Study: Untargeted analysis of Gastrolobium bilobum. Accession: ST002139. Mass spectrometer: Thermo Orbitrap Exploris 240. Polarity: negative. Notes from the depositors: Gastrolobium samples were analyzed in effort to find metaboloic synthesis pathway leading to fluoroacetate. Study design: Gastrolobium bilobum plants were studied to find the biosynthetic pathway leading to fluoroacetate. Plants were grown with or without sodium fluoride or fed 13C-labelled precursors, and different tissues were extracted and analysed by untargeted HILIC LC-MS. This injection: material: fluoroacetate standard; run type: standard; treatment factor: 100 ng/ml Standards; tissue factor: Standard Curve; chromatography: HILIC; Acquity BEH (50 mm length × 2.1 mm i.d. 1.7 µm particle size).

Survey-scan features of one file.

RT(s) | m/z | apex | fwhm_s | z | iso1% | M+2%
79 | 364.9283 | 3.9e4 | 7 | - | - | -
79 | 134.9631 | 7.6e4 | 3 | - | - | -
79 | 177.9560 | 2.8e4 | 2 | - | - | -
79 | 106.0285 | 2.6e4 | 1 | - | - | -
79 | 177.9295 | 1.7e5 | 3 | - | - | -
79 | 68.9957 | 9.0e4 | 3 | - | - | -
79 | 215.0392 | 3.7e4 | 3 | - | - | -
79 | 290.9223 | 3.6e4 | 1 | - | - | -
79 | 263.9380 | 1.6e5 | 3 | - | - | -
79 | 261.0004 | 6.1e4 | 2 | - | - | -
79 | 203.9368 | 3.6e4 | 4 | - | - | -
79 | 188.9419 | 3.2e4 | 6 | - | - | -
79 | 197.0288 | 2.7e4 | 2 | - | - | -
79 | 161.9820 | 1.5e5 | 3 | - | - | -
79 | 174.9351 | 7.4e4 | 3 | - | - | -
79 | 296.9407 | 5.3e4 | 3 | - | - | -
79 | 192.9244 | 5.0e4 | 3 | - | - | -
79 | 78.0078 | 4.3e4 | 2 | - | - | -
79 | 145.0507 | 4.0e4 | 5 | - | - | -
79 | 242.1761 | 2.7e4 | 3 | - | - | -
80 | 212.9792 | 1.4e5 | 5 | - | - | -
80 | 328.9470 | 3.2e4 | 3 | - | - | -
80 | 348.9540 | 2.8e4 | 3 | - | - | -
80 | 117.9287 | 1.2e5 | 22 | - | - | -
80 | 312.9730 | 3.6e4 | 1 | - | - | -
80 | 216.9446 | 2.8e4 | 4 | - | - | -
80 | 227.0588 | 5.0e4 | 3 | - | - | -
80 | 80.0016 | 4.6e4 | 5 | - | - | -
80 | 194.9243 | 2.6e4 | 2 | - | - | -
80 | 199.0069 | 2.5e4 | 3 | - | - | -
80 | 236.8308 | 2.4e4 | 2 | - | - | -
80 | 184.9928 | 2.3e4 | 1 | - | - | -
80 | 135.0425 | 3.2e4 | 5 | - | - | -
80 | 222.9347 | 3.1e4 | 3 | - | - | -
80 | 134.0347 | 2.8e4 | 1 | - | - | -
80 | 191.0198 | 2.7e4 | 3 | - | - | -
80 | 210.9008 | 3.6e4 | 7 | - | - | -
80 | 68.0016 | 1.0e5 | 2 | - | - | -
81 | 145.9497 | 2.7e4 | 4 | - | - | -
81 | 519.1494 | 6.2e4 | 2 | 1 | 33 | -
81 | 227.0540 | 4.5e4 | 9 | - | - | -
81 | 497.1673 | 1.9e5 | 1 | 1 | 33 | -
81 | 555.2203 | 6.0e4 | 2 | - | - | -
81 | 210.9834 | 2.6e4 | 2 | - | - | -
81 | 145.0393 | 2.5e4 | 1 | - | - | -
81 | 535.1235 | 2.4e4 | 1 | - | - | -
81 | 203.0752 | 2.4e4 | 3 | - | - | -
81 | 203.0738 | 2.8e4 | 8 | - | - | -
81 | 68.9957 | 6.7e4 | 1 | - | - | -
81 | 194.9886 | 4.7e4 | 12 | - | - | -
82 | 162.9781 | 2.7e4 | 3 | - | - | -
82 | 114.9898 | 2.6e4 | 2 | - | - | -
82 | 160.9184 | 6.8e4 | 13 | - | - | -
82 | 316.7392 | 4.8e4 | 2 | - | - | -
82 | 251.0205 | 4.3e4 | 3 | - | - | -
82 | 99.9258 | 2.2e5 | 21 | - | - | -
82 | 68.9958 | 7.6e4 | 1 | - | - | -
82 | 317.1118 | 3.3e4 | 2 | - | - | -
82 | 483.1517 | 4.0e4 | 1 | - | - | -
82 | 134.8978 | 2.5e4 | 1 | - | - | -
82 | 262.9760 | 3.4e4 | 7 | - | - | -
82 | 367.9066 | 4.4e4 | 6 | - | - | -
82 | 400.9094 | 2.6e4 | 6 | - | - | -
83 | 118.0158 | 2.8e4 | 1 | - | - | -
83 | 265.9507 | 4.3e4 | 2 | - | - | -
83 | 137.8918 | 3.0e4 | 14 | - | - | -
83 | 332.9220 | 5.6e4 | 2 | - | - | -
83 | 196.8534 | 3.3e4 | 1 | - | - | -
83 | 333.9383 | 2.7e4 | 5 | - | - | -
83 | 173.0456 | 2.5e4 | 7 | - | - | -
83 | 268.9014 | 2.4e4 | 3 | - | - | -
83 | 157.0118 | 2.4e4 | 1 | - | - | -
83 | 498.1709 | 4.8e4 | 1 | - | - | -
83 | 306.9192 | 4.7e4 | 7 | - | - | -
83 | 82.0285 | 4.1e4 | 2 | - | - | -
83 | 182.8967 | 3.1e4 | 4 | - | - | -
83 | 238.9496 | 3.0e4 | 4 | - | - | -
83 | 176.8842 | 2.6e4 | 1 | - | - | -
83 | 348.8958 | 3.3e4 | 3 | - | - | -
84 | 121.0394 | 2.9e4 | 4 | - | - | -
84 | 147.0187 | 3.6e4 | 5 | - | - | -
84 | 293.8540 | 2.6e4 | 2 | - | - | -
84 | 210.9691 | 2.5e4 | 3 | - | - | -
84 | 203.0752 | 2.4e4 | 2 | - | - | -
84 | 241.0722 | 6.2e4 | 1 | - | - | -
84 | 280.9084 | 3.1e4 | 2 | - | - | -
84 | 184.9159 | 4.7e4 | 3 | - | - | -
84 | 339.1999 | 2.5e4 | 3 | - | - | -
84 | 240.9287 | 3.8e4 | 5 | - | - | -
84 | 323.9096 | 2.9e4 | 2 | - | - | -
84 | 158.9755 | 5.3e4 | 5 | - | - | -
84 | 174.9263 | 3.1e4 | 4 | - | - | -
84 | 231.9391 | 3.0e4 | 1 | - | - | -
84 | 184.9927 | 2.6e4 | 2 | - | - | -
85 | 248.9605 | 1.6e5 | 7 | - | - | -
85 | 316.9481 | 7.4e4 | 6 | - | - | -
85 | 68.9958 | 7.2e4 | 4 | - | - | -
85 | 336.9477 | 2.8e4 | 2 | - | - | -
85 | 166.9937 | 3.1e4 | 6 | - | - | -
85 | 238.9317 | 8.2e4 | 7 | - | - | -
85 | 317.1118 | 2.9e4 | 1 | - | - | -
85 | 196.9944 | 2.9e4 | 1 | - | - | -
85 | 339.8834 | 2.8e4 | 4 | - | - | -
85 | 165.0226 | 9.7e4 | 15 | - | - | -
85 | 264.9345 | 9.2e4 | 7 | - | - | -
85 | 266.0855 | 8.1e4 | 1 | - | - | -
85 | 249.0954 | 4.4e4 | 1 | - | - | -
85 | 274.8904 | 3.3e4 | 1 | - | - | -
85 | 96.0203 | 4.1e4 | 5 | - | - | -
85 | 241.0637 | 3.6e4 | 1 | - | - | -
85 | 102.9319 | 1.0e5 | 15 | - | - | -
85 | 239.0665 | 8.4e4 | 1 | - | - | -
85 | 119.9075 | 3.2e4 | 2 | - | - | -
85 | 296.8904 | 3.0e4 | 3 | - | - | -
85 | 135.9210 | 2.8e4 | 1 | - | - | -
85 | 235.9087 | 2.8e4 | 1 | - | - | -
85 | 180.9730 | 1.2e5 | 8 | - | - | -
86 | 322.8931 | 4.3e4 | 7 | - | - | -
86 | 316.7391 | 3.3e4 | 1 | - | - | -
86 | 174.0021 | 2.9e4 | 7 | - | - | -
86 | 146.0347 | 5.4e4 | 1 | - | - | -
86 | 238.9494 | 3.6e4 | 3 | - | - | -
86 | 228.9030 | 3.6e4 | 7 | - | - | -
86 | 135.9711 | 2.9e4 | 5 | - | - | -
86 | 122.0234 | 2.5e4 | 1 | - | - | -
86 | 174.9261 | 3.0e4 | 2 | - | - | -
86 | 260.9165 | 2.7e4 | 1 | - | - | -
86 | 357.8789 | 2.6e4 | 3 | - | - | -
86 | 104.9538 | 8.2e4 | 7 | - | - | -
86 | 384.1920 | 2.7e4 | 1 | - | - | -
87 | 114.9341 | 5.9e4 | 17 | - | - | -
87 | 135.0425 | 3.4e4 | 2 | - | - | -
87 | 184.9928 | 2.5e4 | 4 | - | - | -
87 | 93.0206 | 1.3e5 | 4 | - | - | -
87 | 189.9211 | 3.1e4 | 5 | - | - | -
87 | 328.9979 | 3.8e4 | 12 | - | - | -
87 | 315.9274 | 3.6e4 | 1 | - | - | -
87 | 79.0176 | 3.3e4 | 6 | - | - | -
87 | 566.1914 | 4.9e4 | 1 | - | - | -
87 | 210.9692 | 2.9e4 | 2 | - | - | -
87 | 549.2017 | 1.3e5 | 1 | 1 | 25 | 52
87 | 541.1703 | 1.2e5 | 1 | - | - | -
87 | 539.1726 | 9.8e4 | 1 | 1 | 28 | -
87 | 184.9844 | 4.0e4 | 2 | - | - | -
87 | 290.9047 | 3.3e4 | 4 | - | - | -
87 | 317.1119 | 2.7e4 | 1 | - | - | -
87 | 83.9310 | 2.5e4 | 4 | - | - | -
87 | 186.9342 | 2.4e4 | 2 | - | - | -
88 | 273.8829 | 6.8e4 | 11 | - | - | -
88 | 68.9957 | 7.8e4 | 1 | - | - | -
88 | 207.0510 | 3.4e4 | 6 | - | - | -
88 | 242.1761 | 3.0e4 | 1 | - | - | -
88 | 203.0750 | 2.8e4 | 3 | - | - | -
88 | 134.8977 | 2.7e4 | 2 | - | - | -
88 | 101.9414 | 5.1e4 | 11 | - | - | -
88 | 174.9552 | 3.4e4 | 4 | - | - | -
88 | 230.9982 | 2.8e4 | 3 | - | - | -
88 | 129.9364 | 9.9e4 | 19 | - | - | -
88 | 227.0592 | 6.0e4 | 2 | - | - | -
88 | 132.9002 | 3.7e4 | 3 | - | - | -
88 | 194.9243 | 2.7e4 | 1 | - | - | -
88 | 134.0347 | 2.7e4 | 1 | - | - | -
89 | 174.9552 | 3.9e4 | 1 | - | - | -
89 | 118.9268 | 3.6e4 | 29 | - | - | -
89 | 148.9702 | 2.5e4 | 2 | - | - | -
89 | 155.8742 | 2.9e4 | 6 | - | - | -
89 | 194.8557 | 2.8e4 | 2 | - | - | -
89 | 178.9034 | 2.4e4 | 3 | - | - | -
89 | 190.8610 | 2.7e4 | 1 | - | - | -
89 | 384.1914 | 2.4e4 | 2 | - | - | -
89 | 350.8606 | 5.5e4 | 3 | - | - | -
89 | 103.0037 | 4.5e4 | 9 | - | - | -
89 | 279.9966 | 3.9e4 | 12 | - | - | -
89 | 339.8383 | 3.0e4 | 2 | - | - | -
89 | 137.9867 | 2.5e4 | 2 | - | - | -
89 | 115.0037 | 2.4e4 | 3 | - | - | -
89 | 314.9304 | 6.7e4 | 9 | - | - | -
89 | 196.9942 | 3.4e4 | 3 | - | - | -
89 | 196.8532 | 2.7e4 | 3 | - | - | -
89 | 135.8948 | 7.4e4 | 6 | - | - | -
89 | 274.8801 | 5.9e4 | 9 | - | - | -
89 | 112.0153 | 2.8e4 | 2 | - | - | -
89 | 96.9697 | 3.2e4 | 2 | - | - | -
89 | 186.9342 | 2.4e4 | 1 | - | - | -
90 | 102.9378 | 3.5e4 | 5 | - | - | -
90 | 160.0378 | 4.2e4 | 4 | - | - | -
90 | 328.9590 | 3.3e4 | 2 | - | - | -
90 | 227.0558 | 5.8e4 | 2 | - | - | -
90 | 147.0186 | 3.2e4 | 2 | - | - | -
90 | 195.8552 | 9.8e4 | 8 | - | - | -
90 | 199.8501 | 7.6e4 | 5 | - | - | -
90 | 290.8937 | 4.3e4 | 4 | - | - | -
90 | 135.9210 | 3.3e4 | 4 | - | - | -
90 | 357.8792 | 3.2e4 | 1 | - | - | -
90 | 68.9958 | 8.5e4 | 4 | - | - | -
90 | 321.9039 | 3.3e4 | 2 | - | - | -
90 | 187.0975 | 3.0e4 | 1 | - | - | -
90 | 289.9082 | 3.0e4 | 1 | - | - | -
90 | 210.9008 | 4.9e4 | 5 | - | - | -
90 | 199.8049 | 2.4e4 | 2 | - | - | -
